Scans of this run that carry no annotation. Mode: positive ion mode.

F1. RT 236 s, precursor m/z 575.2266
165.1290 8
261.1118 29
262.1184 12
335.1838 10
336.1866 8
337.1083 100
338.1123 13
365.1375 12
555.3550 8
557.3589 6

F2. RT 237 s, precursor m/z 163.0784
105.0353 45
106.0394 9
119.0728 9
145.1083 7
146.1013 7
151.0928 7
153.9675 8
163.0783 100

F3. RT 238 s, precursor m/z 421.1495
141.0961 3
173.1319 3
180.9943 3
194.0897 4
227.1346 3
385.2544 5
387.2069 3
419.2026 5
419.2457 6
421.1502 100

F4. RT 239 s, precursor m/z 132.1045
86.0988 65
88.9706 12
91.0546 11
132.1039 100

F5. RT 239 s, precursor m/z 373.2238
99.0450 80
149.0655 84
153.0924 66
177.1700 84
187.1021 58
191.0774 53
245.1449 74
371.2060 66
371.2441 63
373.2200 100

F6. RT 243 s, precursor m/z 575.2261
125.0983 7
167.1094 6
233.1312 6
261.1104 53
262.1147 10
278.1911 50
335.1845 6
337.1065 100
338.1109 26
339.1143 10

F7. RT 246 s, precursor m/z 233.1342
91.0593 20
105.0358 22
117.0723 33
131.0033 24
157.0534 22
181.0538 19
210.1005 22
212.1106 28
224.0898 19
233.1352 100

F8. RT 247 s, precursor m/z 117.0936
116.0748 100

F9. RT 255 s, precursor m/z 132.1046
86.0088 9
86.0977 64
87.1085 11
95.0853 8
105.0749 10
121.9685 4
130.1629 12
132.1042 100

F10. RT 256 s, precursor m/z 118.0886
117.0693 12
117.1156 9
118.0893 100
118.1656 6
118.1937 8
118.2758 4
118.3277 5
118.5376 3

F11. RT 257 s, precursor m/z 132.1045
86.0988 49
86.1141 18
87.1045 18
115.9655 12
132.1044 100

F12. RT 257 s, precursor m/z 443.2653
109.0729 41
163.0435 34
166.1010 36
179.1015 46
233.0808 100
295.2340 55
391.2512 48
409.2593 57
441.2166 52
443.2591 46

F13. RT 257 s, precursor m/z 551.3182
118.0908 25
138.0649 19
180.1111 17
211.1306 34
227.1326 17
337.1042 37
515.2971 17
548.2949 22
549.3059 100
551.3206 71

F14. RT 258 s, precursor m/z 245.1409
82.9216 20
97.1067 16
125.1016 57
162.0805 17
187.1195 17
191.0528 23
194.1065 21
224.0693 19
227.1378 24
245.1405 100

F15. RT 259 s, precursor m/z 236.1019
81.0712 27
95.0892 31
101.0632 28
107.0855 47
137.0811 26
189.1141 45
209.0529 25
219.1336 28
227.0612 42
236.1004 100

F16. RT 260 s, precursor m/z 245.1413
99.0471 39
157.1060 38
172.1161 40
183.1142 56
202.1051 39
203.1378 40
213.0558 38
217.1197 42
224.1169 40
245.1424 100

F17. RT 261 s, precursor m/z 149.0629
77.8746 5
105.0375 14
137.1370 5
149.0628 100

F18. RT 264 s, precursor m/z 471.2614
183.1062 51
227.1284 100
233.0803 50
261.1128 65
301.1064 42
335.1875 49
435.2672 44
437.2918 43
469.2789 45
471.2585 100

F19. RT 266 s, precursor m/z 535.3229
191.1104 18
207.1006 26
217.1517 17
228.1352 18
269.1606 17
317.1746 20
498.2855 26
498.3419 20
517.3181 35
535.3261 100

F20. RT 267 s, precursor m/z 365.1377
109.0671 11
123.0430 11
149.0982 12
153.0955 11
195.1018 11
221.1478 13
247.1442 9
363.1812 13
363.2210 14
365.1379 100

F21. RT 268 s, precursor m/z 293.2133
95.0873 17
121.0680 21
127.1137 17
153.0907 17
170.1217 18
189.1672 19
248.2143 17
277.1831 24
277.2186 23
293.2101 100

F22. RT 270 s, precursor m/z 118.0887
90.0596 19
100.1183 14
118.0896 100

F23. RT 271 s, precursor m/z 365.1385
167.0850 9
178.0787 10
184.1025 9
227.0575 12
230.1532 9
291.6780 10
327.2573 14
345.1732 13
363.1747 14
365.1380 100

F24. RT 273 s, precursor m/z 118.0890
89.0607 16
89.9785 24
91.0716 24
118.0888 100

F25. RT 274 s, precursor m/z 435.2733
195.1438 11
227.1300 25
229.1405 12
233.0804 12
245.1414 30
379.2052 15
416.2422 12
428.7393 12
433.2576 42
435.2747 100

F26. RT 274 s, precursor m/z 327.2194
111.0851 65
125.1012 80
154.1379 58
167.1404 82
263.2079 69
291.2051 58
293.2144 93
309.2047 93
311.2288 60
327.2148 100

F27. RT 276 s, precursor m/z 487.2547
134.1114 16
227.1318 50
233.1516 12
245.1440 15
299.1510 18
453.3000 14
467.3105 14
469.2462 35
471.2414 13
485.1225 100

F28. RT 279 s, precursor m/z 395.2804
101.0631 44
163.0755 36
165.0906 38
171.1185 36
209.1586 40
295.2303 62
343.2307 34
377.2674 100
393.2263 57
395.2762 52

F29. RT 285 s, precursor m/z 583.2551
265.1785 5
267.1565 6
269.1363 13
337.1070 100
338.1115 28
339.1121 7
523.2147 5
580.3484 8
581.2953 7
581.3535 7

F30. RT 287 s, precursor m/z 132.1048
74.8849 8
86.0990 62
87.1000 5
89.8805 4
132.1047 100

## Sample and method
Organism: Homo sapiens
Instrument: maXis
Preparation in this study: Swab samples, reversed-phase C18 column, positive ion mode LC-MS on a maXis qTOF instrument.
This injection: material: swab, eye; method: C18 column, positive mode, maXis
Data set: Surferbiome Morocco
